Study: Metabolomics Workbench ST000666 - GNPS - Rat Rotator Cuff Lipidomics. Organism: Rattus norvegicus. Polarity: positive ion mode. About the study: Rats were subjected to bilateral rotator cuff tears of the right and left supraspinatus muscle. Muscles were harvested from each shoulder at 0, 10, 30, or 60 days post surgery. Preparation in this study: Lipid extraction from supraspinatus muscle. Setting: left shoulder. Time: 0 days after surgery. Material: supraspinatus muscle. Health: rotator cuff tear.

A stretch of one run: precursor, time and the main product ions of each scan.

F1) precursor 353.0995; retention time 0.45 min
120.9661 -> 3 / 149.0240 -> 3 / 160.9007 -> 4 / 176.8720 -> 7 / 188.9534 -> 3 / 211.0932 -> 3 / 221.0757 -> 3 / 254.9721 -> 9 / 259.0690 -> 3 / 263.1370 -> 3 / 270.9471 -> 25 / 271.0935 -> 5 / 277.1016 -> 3 / 293.0876 -> 5 / 293.1140 -> 3 / 293.1433 -> 3 / 293.2092 -> 4 / 294.0836 -> 3 / 319.1976 -> 4 / 335.1906 -> 6 / 335.2256 -> 3 / 337.1071 -> 27 / 337.1466 -> 12 / 337.1667 -> 12 / 337.2104 -> 7 / 341.1363 -> 100 / 341.2505 -> 4 / 353.1007 -> 48

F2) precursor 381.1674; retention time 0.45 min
235.0613 -> 4 / 238.9981 -> 10 / 259.1355 -> 3 / 270.9479 -> 13 / 271.0743 -> 6 / 277.1165 -> 4 / 281.1066 -> 4 / 293.0994 -> 4 / 299.0120 -> 4 / 299.0578 -> 4 / 299.1305 -> 4 / 311.0964 -> 4 / 321.0077 -> 7 / 321.1325 -> 8 / 335.1192 -> 3 / 337.1080 -> 8 / 337.1386 -> 12 / 337.2202 -> 3 / 341.0649 -> 4 / 341.1011 -> 5 / 341.1396 -> 33 / 341.1920 -> 6 / 341.2450 -> 4 / 352.9549 -> 7 / 353.1008 -> 22 / 353.1431 -> 54 / 353.2130 -> 20 / 381.1671 -> 100

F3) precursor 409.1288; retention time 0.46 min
184.0733 -> 5 / 239.0008 -> 8 / 270.9457 -> 8 / 277.0817 -> 12 / 299.0099 -> 6 / 320.1131 -> 5 / 321.0076 -> 5 / 321.1276 -> 10 / 327.1220 -> 6 / 335.2076 -> 5 / 337.1102 -> 11 / 337.1479 -> 9 / 341.1071 -> 6 / 341.1335 -> 20 / 349.1140 -> 4 / 349.1448 -> 4 / 349.1687 -> 6 / 353.1104 -> 15 / 353.1415 -> 29 / 353.1665 -> 8 / 353.2221 -> 16 / 381.0075 -> 5 / 381.0828 -> 8 / 381.1240 -> 40 / 381.1729 -> 100 / 381.2272 -> 13 / 381.2786 -> 5 / 409.1266 -> 31

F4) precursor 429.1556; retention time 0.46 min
346.9875 -> 1 / 353.0999 -> 1 / 369.0897 -> 1 / 381.1627 -> 1 / 381.1941 -> 1 / 409.1706 -> 5 / 413.1636 -> 10 / 413.2358 -> 1 / 425.1365 -> 100 / 425.2164 -> 1 / 425.2430 -> 3 / 425.2746 -> 2

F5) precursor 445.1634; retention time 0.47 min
59.0629 -> 31 / 217.0193 -> 2 / 275.1046 -> 2 / 297.1050 -> 2 / 341.0292 -> 2 / 343.1149 -> 2 / 347.1001 -> 4 / 353.1410 -> 2 / 363.1755 -> 2 / 365.1972 -> 2 / 369.0892 -> 3 / 385.1711 -> 6 / 387.0763 -> 8 / 409.1634 -> 6 / 413.1604 -> 7 / 413.1786 -> 3 / 413.2085 -> 3 / 413.2419 -> 2 / 423.7961 -> 2 / 424.9646 -> 2 / 425.1366 -> 100 / 425.2021 -> 2 / 425.2318 -> 7 / 425.2861 -> 4 / 429.0869 -> 3 / 429.1651 -> 54 / 429.2201 -> 34 / 445.1646 -> 41

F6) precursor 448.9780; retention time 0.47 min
184.0723 -> 5 / 202.9669 -> 3 / 218.9404 -> 3 / 249.0915 -> 3 / 254.9787 -> 8 / 284.9704 -> 13 / 345.1024 -> 4 / 363.1402 -> 5 / 387.0658 -> 5 / 413.1625 -> 10 / 413.2006 -> 6 / 425.1396 -> 100 / 425.1897 -> 6 / 425.2959 -> 4 / 427.1859 -> 6 / 429.0602 -> 6 / 429.1649 -> 55 / 429.2142 -> 40 / 431.1704 -> 4 / 443.7948 -> 5 / 445.0648 -> 9 / 445.0988 -> 3 / 445.1642 -> 61 / 445.1966 -> 10 / 445.2320 -> 72 / 445.2696 -> 4 / 445.2867 -> 8 / 445.3131 -> 3

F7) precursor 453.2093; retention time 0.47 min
232.9881 -> 7 / 253.0678 -> 7 / 254.9728 -> 7 / 259.0646 -> 10 / 284.9713 -> 7 / 329.1279 -> 13 / 362.9471 -> 7 / 371.1114 -> 16 / 393.0851 -> 7 / 393.1477 -> 9 / 413.2025 -> 9 / 425.1373 -> 100 / 429.1502 -> 21 / 429.1795 -> 15 / 429.2175 -> 19 / 429.2488 -> 12 / 445.1296 -> 13 / 445.1651 -> 45 / 445.2004 -> 23 / 445.2295 -> 66 / 448.9807 -> 8 / 449.1224 -> 7 / 449.1597 -> 19 / 449.1755 -> 16 / 449.1969 -> 33 / 449.2227 -> 19 / 449.2511 -> 33 / 449.3039 -> 8

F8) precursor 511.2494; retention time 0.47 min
149.0229 -> 6 / 217.0183 -> 5 / 259.0683 -> 6 / 293.1080 -> 5 / 371.1653 -> 8 / 387.0795 -> 9 / 413.1614 -> 5 / 425.1390 -> 32 / 429.1739 -> 18 / 429.1993 -> 5 / 429.2214 -> 9 / 435.1307 -> 6 / 435.1557 -> 8 / 445.1612 -> 18 / 445.1826 -> 8 / 445.2327 -> 44 / 448.9535 -> 6 / 449.1613 -> 9 / 449.1818 -> 11 / 449.2185 -> 20 / 449.2596 -> 6 / 453.0862 -> 16 / 453.1550 -> 21 / 453.2031 -> 100 / 453.2321 -> 26 / 453.2781 -> 18 / 469.0834 -> 8 / 511.2466 -> 79

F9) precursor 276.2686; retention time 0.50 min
91.0550 -> 3 / 100.1121 -> 2 / 138.0529 -> 1 / 142.1582 -> 24 / 184.0815 -> 1 / 184.2063 -> 14 / 185.1183 -> 1 / 194.1178 -> 1 / 194.1605 -> 1 / 195.1340 -> 2 / 199.1006 -> 2 / 212.1638 -> 7 / 212.1864 -> 1 / 218.1179 -> 2 / 235.1402 -> 1 / 241.1372 -> 1 / 241.1788 -> 1 / 243.1522 -> 3 / 258.1710 -> 1 / 259.1570 -> 2 / 261.1098 -> 100 / 261.1556 -> 5 / 261.1920 -> 1 / 261.2256 -> 1 / 276.2688 -> 50

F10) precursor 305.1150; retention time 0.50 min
142.1579 -> 8 / 148.0741 -> 6 / 157.0954 -> 5 / 159.0895 -> 6 / 161.0789 -> 9 / 184.2058 -> 16 / 199.1080 -> 7 / 212.1603 -> 6 / 217.0187 -> 6 / 241.1651 -> 11 / 245.1386 -> 15 / 259.1365 -> 7 / 259.1820 -> 6 / 261.1092 -> 100 / 261.1838 -> 8 / 276.1557 -> 18 / 276.1738 -> 15 / 276.2105 -> 9 / 276.2701 -> 53 / 277.0844 -> 100 / 277.1107 -> 12 / 277.1418 -> 28 / 277.1707 -> 10 / 277.1906 -> 19 / 277.2169 -> 48 / 277.2716 -> 29 / 287.1969 -> 7 / 288.1976 -> 6

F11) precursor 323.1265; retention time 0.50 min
59.0629 -> 15 / 193.0962 -> 16 / 231.1852 -> 12 / 235.1100 -> 13 / 245.1232 -> 16 / 261.1081 -> 44 / 262.9841 -> 11 / 263.0881 -> 22 / 263.1272 -> 38 / 263.1763 -> 25 / 276.1599 -> 13 / 276.1853 -> 17 / 276.2708 -> 64 / 277.0822 -> 77 / 277.1070 -> 27 / 277.1453 -> 20 / 277.1594 -> 18 / 277.1872 -> 28 / 277.2158 -> 26 / 277.2738 -> 47 / 287.2141 -> 14 / 305.0750 -> 13 / 305.0950 -> 15 / 305.1332 -> 67 / 305.1544 -> 16 / 305.1843 -> 94 / 305.2239 -> 100 / 323.1266 -> 95

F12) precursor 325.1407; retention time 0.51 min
59.0632 -> 12 / 151.1175 -> 14 / 153.1049 -> 11 / 193.1211 -> 15 / 219.1404 -> 11 / 221.1231 -> 11 / 245.1193 -> 12 / 247.1743 -> 16 / 261.1136 -> 27 / 263.1258 -> 26 / 263.1434 -> 16 / 263.1731 -> 11 / 265.1065 -> 13 / 265.1564 -> 29 / 265.1919 -> 21 / 276.2680 -> 16 / 277.0814 -> 14 / 277.1006 -> 16 / 277.1582 -> 13 / 287.1605 -> 18 / 305.1185 -> 39 / 305.1857 -> 32 / 305.2169 -> 23 / 307.1983 -> 15 / 323.1409 -> 98 / 323.1959 -> 100 / 323.2299 -> 23 / 325.1397 -> 33

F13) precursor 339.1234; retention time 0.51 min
189.1367 -> 21 / 207.0979 -> 22 / 256.9668 -> 59 / 263.1283 -> 26 / 263.1746 -> 35 / 265.1540 -> 55 / 265.1908 -> 37 / 276.2737 -> 21 / 277.0825 -> 24 / 277.1391 -> 23 / 277.2146 -> 21 / 279.1231 -> 29 / 279.1719 -> 52 / 305.1413 -> 30 / 305.1864 -> 24 / 305.2227 -> 50 / 307.2102 -> 33 / 323.1288 -> 45 / 323.1516 -> 29 / 323.1818 -> 48 / 323.2030 -> 33 / 323.2299 -> 49 / 325.1383 -> 50 / 325.1610 -> 100 / 325.1962 -> 38 / 325.2210 -> 73 / 325.2477 -> 41 / 339.1245 -> 62

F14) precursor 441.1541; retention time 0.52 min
227.1788 -> 1 / 267.1219 -> 3 / 337.2507 -> 1 / 355.2646 -> 15 / 373.2721 -> 6 / 381.1835 -> 2 / 387.1810 -> 24 / 404.1921 -> 2 / 404.2114 -> 4 / 404.2841 -> 1 / 424.7990 -> 1 / 426.1419 -> 100 / 426.2501 -> 1 / 426.2944 -> 2 / 426.3224 -> 5

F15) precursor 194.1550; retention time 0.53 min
53.0422 -> 2 / 54.0370 -> 1 / 65.0412 -> 1 / 67.0542 -> 4 / 68.0524 -> 1 / 79.0567 -> 4 / 80.0518 -> 3 / 81.0709 -> 2 / 82.0718 -> 2 / 91.0566 -> 2 / 106.0681 -> 1 / 107.0481 -> 1 / 133.1002 -> 2 / 135.0454 -> 2 / 138.0561 -> 1 / 150.1266 -> 10 / 151.1243 -> 2 / 152.0736 -> 4 / 152.1408 -> 8 / 153.1372 -> 24 / 159.1190 -> 5 / 162.0532 -> 3 / 166.1554 -> 2 / 167.1170 -> 11 / 167.1536 -> 100 / 194.1541 -> 24

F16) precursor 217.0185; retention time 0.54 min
154.1220 -> 100 / 155.0833 -> 1 / 155.1050 -> 2 / 167.1482 -> 2 / 172.1086 -> 1 / 172.1333 -> 13 / 175.0869 -> 1 / 194.1525 -> 1 / 196.1353 -> 2 / 196.1689 -> 8 / 197.1246 -> 1 / 197.1530 -> 4 / 199.0700 -> 1 / 199.1436 -> 2 / 210.1488 -> 1 / 210.1626 -> 2 / 214.1543 -> 2 / 214.1795 -> 77 / 217.0177 -> 78

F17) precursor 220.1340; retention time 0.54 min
117.0565 -> 3 / 134.0637 -> 3 / 144.0805 -> 4 / 145.0327 -> 3 / 145.0502 -> 12 / 145.0922 -> 5 / 146.0585 -> 11 / 146.0939 -> 4 / 154.1211 -> 34 / 159.0621 -> 3 / 160.0798 -> 6 / 161.1307 -> 4 / 172.1356 -> 7 / 173.1057 -> 3 / 174.0946 -> 5 / 196.1674 -> 10 / 197.1264 -> 2 / 202.1006 -> 4 / 202.1223 -> 84 / 204.1441 -> 3 / 205.1571 -> 3 / 214.1809 -> 60 / 217.0177 -> 100 / 217.0814 -> 3 / 217.1091 -> 4 / 217.1453 -> 7 / 217.1552 -> 4 / 220.1324 -> 53

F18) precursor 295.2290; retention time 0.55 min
101.1065 -> 3 / 116.9670 -> 8 / 139.0872 -> 2 / 146.8729 -> 2 / 149.1337 -> 2 / 151.1120 -> 5 / 161.1304 -> 2 / 163.0800 -> 2 / 165.1288 -> 4 / 171.1031 -> 2 / 177.1254 -> 3 / 195.0352 -> 26 / 206.1558 -> 2 / 208.1335 -> 4 / 233.1129 -> 2 / 233.1554 -> 2 / 235.1308 -> 4 / 237.0836 -> 30 / 250.1822 -> 4 / 253.1855 -> 2 / 259.2089 -> 2 / 268.1912 -> 6 / 275.2020 -> 5 / 277.1542 -> 2 / 277.2162 -> 14 / 293.1280 -> 3 / 293.1523 -> 4 / 293.2112 -> 100

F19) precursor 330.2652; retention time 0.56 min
55.0571 -> 2 / 81.0708 -> 4 / 91.0535 -> 2 / 125.0962 -> 2 / 139.1113 -> 4 / 147.1140 -> 2 / 149.1317 -> 4 / 151.1107 -> 4 / 155.1049 -> 10 / 161.1311 -> 3 / 171.1023 -> 10 / 173.1184 -> 3 / 179.1429 -> 2 / 195.0363 -> 3 / 195.1371 -> 6 / 237.0822 -> 5 / 241.1950 -> 4 / 251.1778 -> 5 / 259.2059 -> 3 / 275.2006 -> 4 / 277.2172 -> 34 / 293.2115 -> 100 / 295.1566 -> 3 / 295.2265 -> 35 / 311.1835 -> 22 / 311.2299 -> 12 / 312.2522 -> 3 / 330.2637 -> 11

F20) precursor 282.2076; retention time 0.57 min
59.0521 -> 5 / 80.0509 -> 6 / 115.0767 -> 7 / 136.0757 -> 7 / 140.0674 -> 8 / 147.1155 -> 5 / 149.0265 -> 9 / 150.0937 -> 7 / 178.1556 -> 9 / 180.9818 -> 5 / 182.1183 -> 31 / 190.1586 -> 38 / 194.1168 -> 13 / 206.1497 -> 9 / 208.1717 -> 16 / 222.1121 -> 5 / 222.1482 -> 15 / 222.1736 -> 5 / 223.1129 -> 5 / 224.1657 -> 66 / 234.1617 -> 10 / 234.1872 -> 37 / 236.1694 -> 6 / 252.1171 -> 7 / 252.1971 -> 100 / 264.1766 -> 5 / 264.2003 -> 7 / 282.2041 -> 37

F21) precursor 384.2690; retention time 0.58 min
59.0620 -> 10 / 85.0297 -> 10 / 163.1459 -> 5 / 182.1178 -> 6 / 190.1373 -> 5 / 195.0374 -> 11 / 222.1144 -> 5 / 222.1524 -> 7 / 224.1631 -> 14 / 234.1850 -> 10 / 252.1970 -> 35 / 264.1548 -> 8 / 264.1951 -> 7 / 280.1973 -> 6 / 282.1729 -> 9 / 282.2076 -> 17 / 289.1698 -> 5 / 313.2497 -> 6 / 315.2047 -> 9 / 331.2694 -> 5 / 333.1304 -> 8 / 333.1684 -> 13 / 333.2061 -> 100 / 333.2571 -> 13 / 349.2758 -> 9 / 366.2447 -> 8 / 366.2673 -> 5 / 366.3019 -> 5

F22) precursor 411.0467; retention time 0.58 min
151.1144 -> 2 / 163.1476 -> 2 / 184.0748 -> 2 / 190.1414 -> 2 / 217.0186 -> 100 / 219.0973 -> 2 / 222.1468 -> 3 / 224.1629 -> 3 / 231.0283 -> 2 / 252.1964 -> 7 / 264.1901 -> 2 / 282.1694 -> 2 / 282.2068 -> 4 / 296.1278 -> 2 / 333.1305 -> 4 / 333.2061 -> 27 / 348.2980 -> 2 / 349.1952 -> 3 / 349.2598 -> 2 / 351.1740 -> 2 / 366.3122 -> 2 / 367.2739 -> 4 / 384.1551 -> 2 / 384.2188 -> 12 / 384.2454 -> 2 / 384.2750 -> 52 / 384.3390 -> 2 / 411.0502 -> 10

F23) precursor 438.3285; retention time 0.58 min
59.0630 -> 3 / 217.0188 -> 100 / 239.1499 -> 6 / 250.9923 -> 3 / 252.1972 -> 5 / 277.2207 -> 5 / 282.1691 -> 4 / 333.1743 -> 5 / 333.2050 -> 20 / 333.2409 -> 4 / 348.2875 -> 4 / 360.2133 -> 4 / 369.1849 -> 4 / 384.1820 -> 5 / 384.2325 -> 3 / 384.2774 -> 55 / 384.3528 -> 3 / 403.2604 -> 7 / 411.0463 -> 18 / 411.1324 -> 3 / 411.1733 -> 48 / 411.2077 -> 5 / 411.2345 -> 4 / 411.2559 -> 4 / 411.2800 -> 7 / 411.3007 -> 3 / 411.3240 -> 5 / 438.3240 -> 65

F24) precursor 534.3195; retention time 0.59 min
184.0726 -> 14 / 195.0371 -> 2 / 340.2593 -> 1 / 345.2336 -> 1 / 375.2559 -> 3 / 415.2165 -> 1 / 438.2027 -> 3 / 471.7748 -> 2 / 473.2662 -> 100 / 486.1608 -> 2 / 486.2397 -> 4 / 486.2847 -> 15 / 486.3238 -> 2 / 486.3516 -> 2 / 534.3197 -> 32

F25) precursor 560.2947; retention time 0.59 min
149.0922 -> 1 / 156.1382 -> 5 / 174.1503 -> 3 / 184.0738 -> 28 / 195.0350 -> 5 / 366.2690 -> 1 / 375.2571 -> 6 / 387.1865 -> 2 / 393.2677 -> 1 / 401.2679 -> 4 / 419.2784 -> 4 / 438.1992 -> 5 / 438.3248 -> 5 / 473.2669 -> 100 / 486.1469 -> 3 / 486.2195 -> 3 / 486.2874 -> 15 / 486.3101 -> 4 / 486.3632 -> 1 / 516.2736 -> 3 / 516.3005 -> 2 / 524.2654 -> 2 / 534.1920 -> 3 / 534.2703 -> 2 / 534.3176 -> 52 / 542.2935 -> 5 / 542.3275 -> 8 / 560.2957 -> 19

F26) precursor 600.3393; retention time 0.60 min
154.1172 -> 2 / 156.1386 -> 4 / 184.0727 -> 48 / 196.1693 -> 7 / 214.1812 -> 11 / 375.2528 -> 6 / 387.1760 -> 4 / 419.2740 -> 8 / 473.2651 -> 100 / 486.1479 -> 5 / 486.2886 -> 17 / 486.3646 -> 5 / 516.2941 -> 2 / 524.2890 -> 6 / 526.2812 -> 3 / 534.2481 -> 2 / 534.3218 -> 59 / 542.2932 -> 11 / 542.3254 -> 10 / 560.0897 -> 4 / 560.2673 -> 8 / 560.3030 -> 19 / 560.3303 -> 2 / 560.3441 -> 11 / 582.2722 -> 3 / 582.3130 -> 3 / 582.3431 -> 5 / 600.3303 -> 23

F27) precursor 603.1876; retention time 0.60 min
184.0741 -> 31 / 189.1408 -> 6 / 196.1677 -> 8 / 214.1816 -> 5 / 409.1279 -> 4 / 409.1634 -> 100 / 419.2827 -> 8 / 438.1929 -> 4 / 473.2673 -> 39 / 473.3009 -> 2 / 484.2433 -> 2 / 486.2310 -> 2 / 486.2844 -> 12 / 524.2816 -> 5 / 534.2598 -> 3 / 534.2828 -> 2 / 534.3231 -> 28 / 542.2734 -> 2 / 542.3220 -> 7 / 560.2697 -> 10 / 560.3326 -> 19 / 582.3078 -> 3 / 582.3264 -> 9 / 600.2545 -> 10 / 600.2855 -> 5 / 600.3285 -> 39 / 600.3674 -> 7 / 603.1934 -> 8

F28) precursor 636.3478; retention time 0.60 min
184.0735 -> 30 / 189.1417 -> 3 / 196.1674 -> 4 / 214.1785 -> 3 / 222.1508 -> 7 / 250.1791 -> 3 / 265.1129 -> 3 / 409.1634 -> 100 / 473.2679 -> 21 / 486.2815 -> 8 / 516.2525 -> 3 / 534.2115 -> 4 / 534.3133 -> 18 / 560.3079 -> 4 / 582.3002 -> 3 / 600.2092 -> 3 / 600.2486 -> 4 / 600.3187 -> 11 / 600.3464 -> 15 / 600.4182 -> 4 / 602.3408 -> 6 / 603.1950 -> 8 / 603.2374 -> 6 / 603.3456 -> 6 / 603.3826 -> 5 / 617.9967 -> 3 / 618.3557 -> 8 / 636.3524 -> 45

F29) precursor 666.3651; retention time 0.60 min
184.0736 -> 69 / 185.0730 -> 4 / 222.1532 -> 4 / 234.1871 -> 9 / 250.1823 -> 6 / 252.1971 -> 32 / 351.2569 -> 4 / 409.1644 -> 65 / 438.1896 -> 4 / 441.9836 -> 4 / 473.2679 -> 24 / 516.2675 -> 6 / 534.3180 -> 18 / 542.3258 -> 16 / 560.3011 -> 8 / 560.3473 -> 4 / 600.2932 -> 8 / 600.3280 -> 19 / 600.3587 -> 7 / 603.1953 -> 9 / 603.3787 -> 14 / 618.0134 -> 6 / 618.3388 -> 11 / 636.2279 -> 5 / 636.3538 -> 85 / 636.4294 -> 5 / 648.3386 -> 10 / 666.3727 -> 100

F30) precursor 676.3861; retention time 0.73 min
184.0735 -> 17 / 303.1246 -> 1 / 412.3086 -> 4 / 437.1952 -> 100 / 437.3074 -> 2 / 557.1651 -> 2 / 616.1785 -> 74 / 618.2304 -> 1 / 658.3721 -> 7 / 676.3831 -> 70

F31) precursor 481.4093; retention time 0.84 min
59.0620 -> 8 / 184.0717 -> 5 / 195.0366 -> 2 / 240.1534 -> 1 / 287.2427 -> 1 / 370.2955 -> 4 / 402.2424 -> 1 / 406.3193 -> 1 / 414.3231 -> 100 / 421.1439 -> 1 / 423.3601 -> 9 / 429.0925 -> 1 / 445.2617 -> 1 / 462.2584 -> 2 / 462.3230 -> 64 / 478.3383 -> 2 / 481.4090 -> 21

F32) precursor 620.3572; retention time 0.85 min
86.0988 -> 1 / 184.0730 -> 29 / 287.2153 -> 1 / 370.3032 -> 1 / 414.3214 -> 14 / 423.3618 -> 3 / 462.3236 -> 10 / 479.2968 -> 2 / 479.3344 -> 1 / 481.1952 -> 1 / 481.2634 -> 3 / 481.3186 -> 3 / 481.3729 -> 1 / 481.4139 -> 9 / 602.3320 -> 1 / 602.3540 -> 1 / 620.3576 -> 100

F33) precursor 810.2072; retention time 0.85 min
184.0729 -> 2 / 557.1639 -> 3 / 616.1786 -> 99 / 620.3566 -> 13 / 810.2100 -> 100

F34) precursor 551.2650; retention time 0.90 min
59.0636 -> 8 / 184.0734 -> 2 / 195.0382 -> 2 / 327.2019 -> 2 / 396.3147 -> 1 / 396.3346 -> 1 / 399.2548 -> 13 / 440.3387 -> 100 / 479.2215 -> 2 / 522.3499 -> 2 / 540.1579 -> 1 / 540.2770 -> 22 / 540.3168 -> 3 / 540.3665 -> 2 / 540.3951 -> 3 / 540.4289 -> 2 / 540.4530 -> 4 / 551.2653 -> 53

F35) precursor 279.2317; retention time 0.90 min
57.0752 -> 3 / 67.0556 -> 2 / 71.0874 -> 2 / 81.0727 -> 4 / 93.0714 -> 2 / 98.9734 -> 9 / 133.0986 -> 3 / 136.9268 -> 7 / 137.1312 -> 2 / 145.0990 -> 9 / 149.0225 -> 100 / 149.1246 -> 3 / 158.9963 -> 13 / 159.0337 -> 4 / 173.0476 -> 3 / 177.0053 -> 12 / 195.0770 -> 3 / 196.1048 -> 4 / 196.9225 -> 3 / 196.9502 -> 3 / 201.0453 -> 29 / 205.0846 -> 5 / 209.0584 -> 3 / 219.0578 -> 3 / 219.1377 -> 7 / 237.0431 -> 5 / 261.2232 -> 3 / 279.2297 -> 10

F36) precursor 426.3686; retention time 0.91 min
59.0622 -> 100 / 131.0463 -> 2 / 149.0229 -> 10 / 177.0016 -> 4 / 180.0937 -> 3 / 184.0708 -> 2 / 189.0852 -> 3 / 189.1725 -> 3 / 196.9195 -> 4 / 201.0468 -> 9 / 203.1106 -> 2 / 203.1639 -> 4 / 215.1737 -> 2 / 219.0571 -> 20 / 219.0956 -> 3 / 259.0063 -> 3 / 273.2165 -> 2 / 279.0963 -> 29 / 279.1355 -> 10 / 279.1873 -> 8 / 279.2296 -> 7 / 293.0213 -> 3 / 301.2136 -> 9 / 307.2058 -> 3 / 318.9598 -> 4 / 319.2299 -> 66 / 408.2523 -> 2 / 426.3737 -> 65

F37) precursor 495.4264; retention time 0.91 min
59.0629 -> 35 / 184.0750 -> 4 / 195.0339 -> 7 / 203.1767 -> 2 / 279.0885 -> 4 / 279.1048 -> 2 / 279.2328 -> 3 / 319.1876 -> 2 / 319.2283 -> 14 / 324.1782 -> 2 / 367.3084 -> 6 / 377.2397 -> 3 / 384.3201 -> 9 / 385.3122 -> 14 / 402.3367 -> 18 / 403.3216 -> 8 / 420.3405 -> 12 / 426.2687 -> 6 / 426.3706 -> 35 / 437.1095 -> 3 / 437.1921 -> 14 / 437.2255 -> 7 / 437.2641 -> 6 / 437.2805 -> 2 / 437.3004 -> 8 / 437.3773 -> 81 / 466.2116 -> 3 / 495.4270 -> 100

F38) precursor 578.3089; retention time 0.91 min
142.0262 -> 7 / 184.0746 -> 11 / 195.0329 -> 3 / 236.2034 -> 2 / 240.2267 -> 2 / 279.0883 -> 2 / 319.2269 -> 9 / 337.2704 -> 6 / 350.3143 -> 3 / 384.3271 -> 7 / 385.3104 -> 13 / 402.3354 -> 14 / 403.3282 -> 9 / 419.3351 -> 2 / 419.3611 -> 4 / 420.3480 -> 10 / 426.2812 -> 3 / 426.3697 -> 27 / 437.1965 -> 5 / 437.2915 -> 54 / 437.3748 -> 69 / 495.2834 -> 4 / 495.3055 -> 3 / 495.3276 -> 9 / 495.3852 -> 4 / 495.4272 -> 100 / 560.3163 -> 3 / 578.3108 -> 57

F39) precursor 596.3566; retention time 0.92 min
175.0604 -> 2 / 184.0721 -> 37 / 219.0534 -> 2 / 319.2226 -> 5 / 337.2473 -> 1 / 337.2727 -> 4 / 384.3082 -> 1 / 385.2711 -> 1 / 402.3322 -> 1 / 402.3625 -> 1 / 403.3094 -> 3 / 419.3630 -> 2 / 420.3459 -> 3 / 426.3138 -> 1 / 426.3736 -> 5 / 437.1946 -> 3 / 437.2916 -> 21 / 437.3742 -> 12 / 455.2941 -> 4 / 495.3093 -> 1 / 495.3513 -> 3 / 495.4278 -> 25 / 560.2762 -> 1 / 578.2490 -> 2 / 578.3032 -> 16 / 578.3328 -> 10 / 578.3777 -> 2 / 596.3554 -> 100

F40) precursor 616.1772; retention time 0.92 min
184.0729 -> 22 / 263.2394 -> 1 / 319.2234 -> 1 / 337.2814 -> 1 / 384.3282 -> 1 / 385.3279 -> 2 / 393.0095 -> 1 / 402.2720 -> 1 / 420.3395 -> 1 / 426.2570 -> 1 / 426.3658 -> 3 / 437.2925 -> 10 / 437.3721 -> 7 / 455.3012 -> 1 / 475.3123 -> 2 / 495.2418 -> 1 / 495.3241 -> 3 / 495.4315 -> 10 / 498.1482 -> 1 / 516.2483 -> 1 / 557.1614 -> 10 / 557.2025 -> 1 / 560.3096 -> 3 / 578.3105 -> 14 / 578.4580 -> 1 / 596.3584 -> 56 / 598.2957 -> 1 / 616.1775 -> 100

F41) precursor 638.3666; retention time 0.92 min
184.0721 -> 37 / 397.3066 -> 1 / 419.2589 -> 1 / 426.3731 -> 1 / 437.2887 -> 4 / 437.3188 -> 1 / 437.3740 -> 3 / 473.1940 -> 1 / 475.2899 -> 1 / 475.3093 -> 3 / 478.3245 -> 1 / 495.4263 -> 6 / 497.1426 -> 1 / 498.1539 -> 4 / 557.1629 -> 15 / 578.3073 -> 5 / 578.3464 -> 2 / 594.3998 -> 1 / 596.3581 -> 28 / 598.3124 -> 1 / 614.2759 -> 2 / 616.1778 -> 82 / 616.3243 -> 6 / 616.3589 -> 3 / 616.4314 -> 1 / 620.3437 -> 1 / 638.3685 -> 100

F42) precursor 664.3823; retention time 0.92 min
184.0726 -> 45 / 437.3091 -> 1 / 437.3779 -> 2 / 463.2892 -> 1 / 478.3341 -> 1 / 495.4281 -> 2 / 557.1418 -> 1 / 557.1655 -> 5 / 578.3104 -> 2 / 596.3589 -> 9 / 598.3060 -> 1 / 616.1294 -> 1 / 616.1774 -> 25 / 616.3171 -> 3 / 616.3609 -> 1 / 636.3430 -> 1 / 638.2991 -> 1 / 638.3643 -> 64 / 638.4575 -> 1 / 664.3843 -> 100

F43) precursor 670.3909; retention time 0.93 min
184.0735 -> 33 / 478.3284 -> 1 / 496.3398 -> 1 / 523.3191 -> 1 / 557.1772 -> 2 / 578.3486 -> 1 / 594.3800 -> 1 / 596.3243 -> 1 / 596.3553 -> 6 / 616.1791 -> 16 / 616.3276 -> 2 / 638.3161 -> 1 / 638.3671 -> 32 / 646.3918 -> 1 / 652.3852 -> 5 / 664.1655 -> 2 / 664.3827 -> 100 / 664.4709 -> 1 / 670.3918 -> 31

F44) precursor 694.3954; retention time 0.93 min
184.0727 -> 48 / 185.0764 -> 3 / 478.3288 -> 2 / 496.3418 -> 2 / 501.3209 -> 2 / 557.1653 -> 1 / 596.3441 -> 2 / 610.3282 -> 1 / 616.1730 -> 7 / 616.1921 -> 2 / 626.3542 -> 2 / 638.3043 -> 1 / 638.3739 -> 14 / 648.3524 -> 2 / 652.3624 -> 2 / 652.3858 -> 4 / 664.3015 -> 1 / 664.3275 -> 2 / 664.3842 -> 37 / 666.3372 -> 3 / 666.3977 -> 17 / 670.3892 -> 17 / 670.4262 -> 3 / 676.3750 -> 2 / 676.3953 -> 2 / 684.2344 -> 2 / 684.4048 -> 73 / 694.4021 -> 100

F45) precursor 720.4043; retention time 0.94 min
184.0726 -> 37 / 185.0730 -> 1 / 478.3318 -> 1 / 496.3427 -> 1 / 596.3599 -> 1 / 616.1747 -> 3 / 632.3737 -> 1 / 638.3782 -> 2 / 650.3486 -> 1 / 652.3966 -> 2 / 660.3683 -> 3 / 662.4014 -> 2 / 664.3782 -> 4 / 664.4073 -> 2 / 666.4001 -> 4 / 670.3630 -> 2 / 670.3909 -> 4 / 676.3948 -> 2 / 684.3427 -> 2 / 684.4022 -> 9 / 690.3954 -> 7 / 694.3313 -> 3 / 694.4043 -> 28 / 702.4241 -> 2 / 708.3006 -> 1 / 708.4079 -> 100 / 708.4955 -> 1 / 720.4118 -> 77

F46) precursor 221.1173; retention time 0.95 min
55.0653 -> 6 / 57.0720 -> 11 / 59.0621 -> 4 / 62.9844 -> 2 / 71.0500 -> 2 / 71.0550 -> 5 / 91.0528 -> 10 / 105.0320 -> 6 / 133.0644 -> 4 / 133.1043 -> 22 / 137.0573 -> 69 / 143.0537 -> 5 / 143.0832 -> 2 / 145.0625 -> 2 / 146.0746 -> 8 / 147.0788 -> 4 / 149.0584 -> 19 / 151.0758 -> 9 / 161.0666 -> 22 / 161.0948 -> 78 / 163.0757 -> 93 / 164.0816 -> 15 / 165.0537 -> 61 / 175.1109 -> 17 / 179.1064 -> 89 / 193.1216 -> 11 / 221.1158 -> 100

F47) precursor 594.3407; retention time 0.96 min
184.0732 -> 21 / 195.0355 -> 5 / 230.2480 -> 5 / 283.2714 -> 1 / 313.2368 -> 2 / 313.2592 -> 2 / 372.2440 -> 1 / 372.3123 -> 100 / 372.3475 -> 1 / 386.2462 -> 2 / 424.3080 -> 1 / 424.3393 -> 5 / 424.3563 -> 10 / 444.2026 -> 2 / 444.3171 -> 11 / 444.3435 -> 3 / 444.3620 -> 3 / 444.3800 -> 11 / 594.3461 -> 59

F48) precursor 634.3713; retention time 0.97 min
184.0727 -> 41 / 195.0326 -> 1 / 313.2388 -> 1 / 337.2728 -> 1 / 372.3129 -> 23 / 385.2904 -> 1 / 394.0994 -> 1 / 419.1719 -> 1 / 424.3257 -> 1 / 424.3603 -> 3 / 440.3299 -> 1 / 444.2507 -> 2 / 444.2972 -> 1 / 444.3841 -> 3 / 453.2708 -> 1 / 478.2590 -> 2 / 493.3167 -> 4 / 534.2887 -> 4 / 536.3077 -> 1 / 574.3094 -> 1 / 576.3055 -> 1 / 576.3505 -> 1 / 594.2322 -> 1 / 594.3005 -> 2 / 594.3422 -> 27 / 617.1934 -> 1 / 632.3861 -> 2 / 634.3747 -> 100

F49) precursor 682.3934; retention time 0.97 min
184.0728 -> 58 / 372.3133 -> 5 / 444.2903 -> 2 / 478.2702 -> 2 / 480.2930 -> 2 / 496.3520 -> 2 / 497.3519 -> 1 / 518.3084 -> 1 / 534.2800 -> 3 / 594.3414 -> 14 / 594.3940 -> 3 / 618.1713 -> 3 / 618.1966 -> 3 / 620.3529 -> 1 / 622.3430 -> 2 / 624.3735 -> 3 / 634.1830 -> 3 / 634.3022 -> 6 / 634.3730 -> 75 / 644.4006 -> 2 / 660.3546 -> 1 / 660.4114 -> 2 / 664.3345 -> 2 / 664.4097 -> 7 / 678.4000 -> 100 / 678.4695 -> 2 / 680.2492 -> 2 / 682.3969 -> 94

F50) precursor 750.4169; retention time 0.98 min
184.0727 -> 44 / 534.2925 -> 2 / 594.3486 -> 3 / 616.1800 -> 27 / 632.1581 -> 2 / 634.3701 -> 5 / 660.4314 -> 2 / 664.4124 -> 6 / 674.2217 -> 5 / 676.3550 -> 2 / 676.4200 -> 3 / 678.3989 -> 17 / 678.4449 -> 4 / 682.3456 -> 3 / 682.3961 -> 21 / 690.3165 -> 3 / 692.3823 -> 4 / 692.4205 -> 7 / 704.4090 -> 14 / 716.3920 -> 4 / 722.3715 -> 10 / 722.4234 -> 71 / 722.4758 -> 2 / 732.4055 -> 3 / 734.3100 -> 2 / 734.3579 -> 5 / 734.4218 -> 100 / 750.4169 -> 97

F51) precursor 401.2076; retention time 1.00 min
59.0627 -> 100 / 159.0142 -> 3 / 163.0754 -> 8 / 184.0711 -> 5 / 195.0358 -> 55 / 196.0401 -> 59 / 200.1391 -> 3 / 201.0441 -> 3 / 230.2493 -> 15 / 245.2283 -> 4 / 255.9819 -> 3 / 265.1855 -> 3 / 334.3017 -> 7 / 335.2677 -> 10 / 335.2915 -> 3 / 343.1569 -> 3 / 343.2246 -> 12 / 343.2501 -> 3 / 352.2212 -> 3 / 352.2668 -> 4 / 352.3005 -> 4 / 352.3211 -> 3 / 372.0607 -> 25 / 373.2363 -> 2 / 390.0650 -> 8 / 390.2626 -> 7 / 390.2978 -> 46 / 401.2048 -> 24
